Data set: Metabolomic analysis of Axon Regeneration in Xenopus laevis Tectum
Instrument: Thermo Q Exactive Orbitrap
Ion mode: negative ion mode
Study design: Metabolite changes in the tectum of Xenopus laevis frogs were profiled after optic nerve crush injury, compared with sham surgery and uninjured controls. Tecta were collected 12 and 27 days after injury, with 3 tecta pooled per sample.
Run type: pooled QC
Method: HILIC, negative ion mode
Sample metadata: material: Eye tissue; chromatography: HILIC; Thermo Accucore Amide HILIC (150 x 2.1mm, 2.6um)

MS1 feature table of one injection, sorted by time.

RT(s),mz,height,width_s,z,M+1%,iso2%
77,112.9526,2.0e3,15,-,-,-
77,333.9385,2.0e3,29,-,-,-
77,171.8313,1.9e3,7,-,-,-
77,206.8427,1.8e3,19,-,-,-
77,210.8340,1.7e3,19,-,-,-
77,163.8720,1.7e3,24,-,-,-
77,275.9063,1.7e3,45,-,-,-
77,209.9185,1.7e3,19,-,-,-
77,206.1126,1.7e3,16,-,-,-
77,109.9982,1.6e3,18,-,-,-
77,218.8756,1.5e3,25,-,-,-
77,208.8396,1.5e3,28,-,-,-
77,135.9199,1.5e3,19,-,-,-
77,230.8440,1.4e3,17,-,-,-
77,148.9693,1.4e3,18,-,-,-
77,212.9207,1.3e3,13,-,-,-
77,163.9280,1.0e3,16,-,-,-
77,223.8493,8.7e2,26,-,-,-
77,207.8431,8.7e2,17,-,-,-
78,82.9707,2.0e4,19,-,-,-
78,197.9627,1.6e4,14,-,-,-
78,213.8828,1.5e4,8,-,-,-
78,137.0082,1.3e4,11,-,-,-
78,112.9867,1.1e4,9,-,-,-
78,240.9020,9.8e3,20,-,-,-
78,124.9830,8.5e3,12,-,-,-
78,215.8800,8.4e3,18,-,-,-
78,231.9434,8.0e3,8,-,-,-
78,121.9430,7.9e3,15,-,-,-
78,162.9391,6.0e3,11,-,-,-
78,145.9488,4.0e3,14,-,-,-
78,232.8586,4.0e3,12,-,-,-
78,213.9369,1.9e3,14,-,-,-
78,87.7247,1.5e3,33,-,-,-
78,161.8843,1.4e3,14,-,-,-
78,195.8491,1.1e3,20,-,-,-
80,195.7705,9.5e2,23,-,-,-
82,197.7336,4.0e3,20,-,-,-
82,197.7788,3.8e3,20,-,-,-
82,265.8775,3.4e3,31,-,-,-
